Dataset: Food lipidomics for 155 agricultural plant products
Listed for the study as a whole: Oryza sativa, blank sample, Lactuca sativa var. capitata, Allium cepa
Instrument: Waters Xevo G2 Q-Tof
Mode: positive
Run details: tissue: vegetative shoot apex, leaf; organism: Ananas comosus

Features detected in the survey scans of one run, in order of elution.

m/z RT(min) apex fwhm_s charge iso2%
682.6664 6.37 1.8e4 8 1 -
1024.7948 6.41 5.1e4 7 1 26
739.4731 6.41 2.0e4 9 1 -
737.4730 6.41 1.8e4 9 1 -
1056.7999 6.41 1.5e4 9 1 -
991.7358 6.41 3.5e3 9 2 -
557.4884 6.44 1.1e4 6 1 -
969.7261 6.44 3.1e3 12 2 -
846.7095 6.44 2.4e3 27 1 -
1050.8097 6.48 2.7e4 9 1 25
784.6564 6.48 3.4e3 9 1 13
646.5882 6.50 1.8e4 6 1 -
581.5845 6.53 3.0e4 6 1 10
856.6725 6.53 1.3e4 7 1 18
749.6197 6.53 4.5e3 11 1 -
780.6227 6.53 4.1e3 12 1 -
629.5605 6.53 3.3e3 7 - -
782.6397 6.53 3.2e3 11 - -
947.7067 6.53 3.2e3 7 2 -
650.6209 6.55 5.1e3 5 - -
814.6650 6.55 2.3e3 4 - -
1076.8174 6.57 6.0e3 7 1 25
726.6917 6.60 3.8e3 6 - -
696.6829 6.62 2.0e4 5 1 12
1032.8028 6.62 9.0e3 5 1 -
844.6748 6.62 7.7e3 7 1 12
684.6092 6.62 7.2e3 6 1 12
1038.7962 6.62 3.7e3 5 - -
1000.7963 6.62 2.8e3 6 1 23
926.2000 6.63 2.7e3 7 - -
860.7269 6.64 7.8e3 6 1 16
903.6790 6.67 2.4e3 7 1 -
1058.8163 6.68 9.8e3 7 1 19
1026.8123 6.70 2.3e4 5 1 22
872.7065 6.70 3.1e3 13 - -
646.6111 6.72 4.2e3 5 1 -
912.7475 6.72 2.6e3 5 1 -
749.6206 6.72 2.4e3 9 1 11
1102.8333 6.73 2.4e3 6 1 -
850.6129 6.75 5.6e3 6 1 18
623.5996 6.76 3.4e3 6 1 -
870.6906 6.77 3.5e3 7 1 49
1052.8291 6.81 1.5e4 7 1 30
859.6908 6.83 5.3e3 6 1 -
1008.8070 6.83 3.6e3 4 1 26
711.6029 6.84 2.4e3 5 - -
670.5736 6.86 1.3e4 6 1 14
858.6902 6.86 7.5e3 7 - -
453.3724 6.86 2.7e3 6 1 -
696.6111 6.87 7.9e3 6 1 17
906.2539 6.87 4.9e3 4 - -
907.2557 6.87 4.7e3 4 1 45
660.6263 6.88 3.9e3 5 1 10
1034.8178 6.89 9.0e3 6 1 27
864.6281 6.91 1.1e4 4 1 23
1060.8367 6.94 6.2e3 6 - -
586.5252 6.94 3.2e3 5 - -
1061.8394 6.96 4.2e3 6 1 -
585.5218 6.96 7.8e3 5 - -
826.7776 6.97 2.4e3 5 1 30
1467.0001 6.97 6.8e3 6 1 50
914.7645 6.98 2.3e3 5 - -
609.6166 7.03 1.8e4 5 1 10
722.6640 7.04 7.9e3 6 1 15
872.7089 7.07 3.1e3 7 1 20
1010.8219 7.08 5.6e3 6 1 25
1054.8512 7.08 2.4e3 5 1 -
535.4297 7.08 2.4e3 11 1 -
766.6481 7.08 2.3e3 5 - -
712.6441 7.10 9.8e3 6 1 -
901.5300 7.10 2.3e3 6 - -
812.6528 7.11 3.8e4 6 1 21
795.6271 7.11 6.5e3 6 1 16
854.6879 7.11 6.1e3 6 1 -
853.6818 7.11 5.5e3 6 - -
197.0814 7.11 3.8e3 6 - -
716.6700 7.13 9.1e3 4 1 -
698.5855 7.13 7.9e3 5 1 9
768.6628 7.15 7.1e4 6 1 19
857.5343 7.15 1.2e4 8 1 95
751.6327 7.17 1.6e4 6 1 -
750.6274 7.17 1.3e4 8 - -
890.7209 7.17 8.5e3 6 - -
1036.8390 7.17 6.4e3 5 - -
749.6202 7.17 4.5e3 5 - -
1037.8268 7.17 3.6e3 4 1 -
674.6425 7.20 4.6e3 6 1 10
1469.0217 7.23 3.6e3 9 1 45
1036.8521 7.24 2.3e3 3 - -
1062.8552 7.25 3.1e3 6 1 -
736.6793 7.26 3.7e3 5 1 -
980.2779 7.30 6.0e3 4 1 87
724.6793 7.33 5.0e3 4 1 -
688.6585 7.34 4.4e3 4 1 -
1012.8371 7.37 5.0e3 4 1 -
782.6804 7.37 4.9e3 5 1 18
698.6065 7.39 1.2e4 6 1 15
613.5589 7.42 2.3e3 6 1 -
892.7380 7.45 6.4e4 5 1 23
934.7755 7.45 8.1e3 4 1 17
933.7652 7.45 7.1e3 4 - -
920.7652 7.45 2.3e3 5 - -
1038.8507 7.46 2.5e3 5 1 21
637.6458 7.46 2.5e3 12 1 -
897.6924 7.46 2.3e3 5 - -
750.6946 7.48 3.3e3 5 1 -
637.6524 7.48 2.6e3 12 - -
854.7175 7.49 3.3e3 5 1 -
740.6745 7.52 2.3e4 5 1 13
766.6896 7.57 2.5e3 6 1 -
871.5684 7.58 4.8e3 42 - -
679.6588 7.64 3.2e3 6 - -
536.4360 7.65 3.8e4 23 1 16
868.7378 7.66 1.5e4 7 1 23
1054.3008 7.68 4.3e3 6 1 84
535.4288 7.68 3.5e3 16 - -
909.7662 7.68 2.5e3 9 1 -
894.7520 7.71 1.7e5 6 1 22
935.7768 7.71 1.4e4 7 1 -
923.7866 7.71 3.0e3 8 - -
1010.8355 7.71 2.4e3 7 - -
899.7073 7.73 4.7e3 6 - -
856.7368 7.76 7.7e3 7 1 28
922.7691 7.76 3.4e3 8 1 -
880.7147 7.80 2.9e4 6 1 -
882.7326 7.80 1.2e4 6 1 -
921.7434 7.80 5.6e3 5 - -
863.6878 7.80 2.9e3 6 - -
706.6462 7.83 8.5e3 11 1 19
665.6797 7.83 3.9e3 5 1 -
197.0820 7.83 2.6e3 6 - -
766.6457 7.85 5.0e5 6 1 19
855.5175 7.85 1.9e4 8 1 104
749.6187 7.85 1.5e4 9 1 18
771.6022 7.85 6.5e3 6 - -
808.6832 7.85 5.1e3 9 1 -
844.7350 7.85 4.0e3 6 - -
930.8089 7.85 3.3e3 7 1 31
726.6366 7.88 7.9e3 9 - -
942.8160 7.93 3.6e3 10 1 -
870.7510 7.95 8.4e4 6 1 21
912.7879 7.95 8.3e3 6 1 14
911.7791 7.95 7.8e3 6 - -
896.7666 7.99 2.0e5 7 1 23
938.8024 7.99 1.5e4 7 1 14
937.7935 7.99 1.4e4 7 - -
944.8261 7.99 1.1e4 9 1 17
924.7996 7.99 5.6e3 7 1 -
901.7251 7.99 5.0e3 6 - -
1012.8494 7.99 3.1e3 7 1 -
910.7847 7.99 3.1e3 6 - -
794.7197 7.99 2.8e3 7 - -
966.8023 8.02 2.7e3 8 - -
858.7510 8.05 8.8e3 6 1 14
1128.3091 8.05 2.5e3 7 1 -
1130.3106 8.06 3.5e3 6 1 -
1128.3258 8.06 3.0e3 4 - -
926.8215 8.07 2.7e3 8 - -
782.7179 8.07 2.6e3 8 - -
820.7321 8.09 3.9e3 9 1 21
922.7832 8.10 3.1e3 5 1 -
884.7664 8.12 7.0e3 8 1 -
409.3810 8.13 2.7e3 8 - -
682.6467 8.14 1.3e4 6 1 15
808.7342 8.15 2.5e3 9 1 -
708.6633 8.17 4.7e3 9 1 -
910.7864 8.17 2.6e3 6 1 -
846.7497 8.20 1.2e4 7 1 17
958.8384 8.21 5.9e3 6 1 -
944.8315 8.21 2.7e3 6 1 -
887.7796 8.21 2.3e3 8 1 -
872.7661 8.22 1.4e5 7 1 21
914.8034 8.22 1.2e4 7 1 18
877.7242 8.22 5.2e3 7 1 13
988.8545 8.22 3.0e3 5 - -
886.7896 8.22 2.3e3 7 - -
913.7921 8.24 1.2e4 7 - -
834.7483 8.28 4.8e3 6 1 -
898.7826 8.30 1.2e5 7 1 24
940.8193 8.30 1.1e4 7 1 27
926.8165 8.30 5.0e3 14 1 -
903.7404 8.30 4.3e3 6 1 20
968.8302 8.30 2.3e3 7 1 -
939.8099 8.32 8.6e3 9 - -
860.7676 8.34 6.3e3 7 1 18
796.7352 8.34 4.6e3 7 1 -
924.8121 8.40 1.7e4 7 1 -
966.8477 8.40 2.3e3 7 - -
822.7514 8.43 5.9e3 7 1 19
886.7814 8.44 9.5e3 6 1 23
972.8529 8.44 4.1e3 7 1 33
912.7991 8.47 2.9e3 11 - -
848.7663 8.49 5.3e4 6 1 19
890.8060 8.49 5.9e3 6 - -
889.7939 8.49 5.9e3 6 - -
853.7246 8.50 2.3e3 4 1 -
774.7200 8.51 2.9e3 6 - -
874.7848 8.55 9.1e4 6 1 21
915.8131 8.55 7.3e3 8 - -
917.8274 8.55 4.3e3 8 1 -
879.7385 8.55 4.2e3 7 1 -
916.8220 8.56 9.3e3 5 1 -
879.7465 8.56 3.2e3 9 - -
836.7671 8.61 3.1e3 5 1 28
905.7658 8.61 2.4e3 5 1 -
900.8017 8.62 4.8e4 9 1 23
942.8391 8.62 6.0e3 9 1 -
941.8298 8.62 5.1e3 9 - -
836.7726 8.62 2.6e3 10 1 34
658.6476 8.65 7.1e3 5 1 5
905.7557 8.67 2.3e3 7 - -
926.8175 8.70 1.1e4 6 1 28
862.7856 8.72 6.8e3 6 1 20
954.8557 8.75 3.4e3 10 - -
824.7686 8.78 1.1e4 6 1 17
888.8013 8.78 6.8e3 6 1 22
1277.3516 8.80 2.9e3 5 - -
1205.8427 8.80 2.5e3 7 1 40
952.8532 8.82 1.2e4 12 1 -
892.8195 8.82 3.5e3 4 1 14
850.7817 8.84 2.0e4 6 1 20
891.8114 8.84 3.0e3 7 - -
1209.0134 8.87 2.3e3 5 1 31
878.8057 8.90 5.4e3 8 1 -
918.8343 8.93 4.1e3 8 - -
876.7974 8.94 2.5e4 8 1 -
917.8244 8.94 3.9e3 9 - -
802.7389 8.98 5.4e3 5 1 14
902.8143 8.99 2.3e4 7 1 23
943.8388 9.01 3.4e3 7 - -
944.8498 9.02 3.5e3 7 - -
864.7970 9.06 2.7e3 5 1 27
903.8122 9.10 2.4e3 3 - -
928.8306 9.14 7.5e3 11 1 -
890.8164 9.19 3.4e3 6 1 -
1239.0577 9.25 4.0e3 5 - -
852.7960 9.26 3.5e3 6 1 25
1237.0513 9.26 9.9e3 5 1 -
980.8832 9.27 4.8e3 11 1 -
880.8271 9.30 2.6e3 3 1 -
878.8141 9.30 9.1e3 6 - -
879.8183 9.32 5.9e3 5 - -
842.7715 9.32 6.1e3 5 - -
843.7755 9.34 4.6e3 4 1 -
694.6478 9.42 6.0e3 7 1 -
904.8310 9.43 8.0e3 9 1 -
397.3828 9.43 4.9e3 7 1 -
830.7737 9.46 1.2e4 6 1 20
930.8493 9.50 5.0e3 6 1 23
871.5736 9.59 2.3e3 55 - -
1265.0880 9.66 3.7e3 3 - -
818.7754 9.67 3.6e3 5 1 18
1266.0880 9.68 3.2e3 5 1 -
819.7729 9.68 2.4e3 2 - -
844.7911 9.69 2.6e3 6 - -
1265.0973 9.70 2.6e3 2 - -
908.8221 9.75 3.5e4 7 1 24
999.6956 9.77 3.8e3 6 1 13
949.8470 9.78 5.3e3 5 1 -
997.6987 9.78 3.4e3 5 1 -
982.8800 9.79 3.3e3 6 - -
906.8475 9.82 2.3e3 6 - -
397.3823 9.88 3.7e3 6 - -
385.3828 9.89 2.5e3 6 - -
1282.2386 9.89 2.5e3 4 1 -
858.8063 9.95 6.9e3 5 1 19
952.8734 10.09 9.7e3 7 1 20
951.8613 10.09 9.4e3 7 - -
1293.1186 10.09 6.5e3 5 1 39
910.8364 10.10 9.2e4 6 1 25
999.7077 10.10 5.6e3 7 1 100
915.7959 10.10 2.9e3 5 1 -
1058.9961 10.10 2.3e3 7 - -
984.8962 10.11 5.2e3 7 1 -
873.8176 10.20 2.4e3 3 1 -
872.8199 10.22 2.4e3 5 - -
998.9142 10.38 3.3e3 4 - -
960.8927 10.44 2.7e3 7 1 34
886.8323 10.45 4.2e4 6 1 24
928.8684 10.45 4.1e3 8 - -
986.9057 10.45 4.1e3 5 1 -
975.7037 10.45 3.4e3 7 1 92
927.8629 10.47 3.8e3 8 - -
912.8483 10.48 4.8e4 7 1 26
1321.1412 10.48 1.2e4 6 1 40
1001.7215 10.48 3.0e3 8 1 -
1003.7234 10.50 4.5e3 7 1 21
954.8827 10.50 4.5e3 7 - -
953.8732 10.50 4.2e3 7 - -
1001.6997 10.50 2.3e3 7 - -
1012.9184 10.60 2.7e3 3 - -
1000.9226 10.71 2.4e3 5 1 -
874.8334 10.73 5.1e3 5 1 28
914.8652 10.97 1.1e4 7 1 30
940.8817 11.00 2.3e3 6 1 -
902.8665 11.30 3.3e3 6 - -
942.8993 11.59 4.1e3 6 1 -
930.8973 11.95 4.2e3 8 - -
931.9008 12.00 3.8e3 7 - -
970.9292 12.30 2.4e3 8 - -
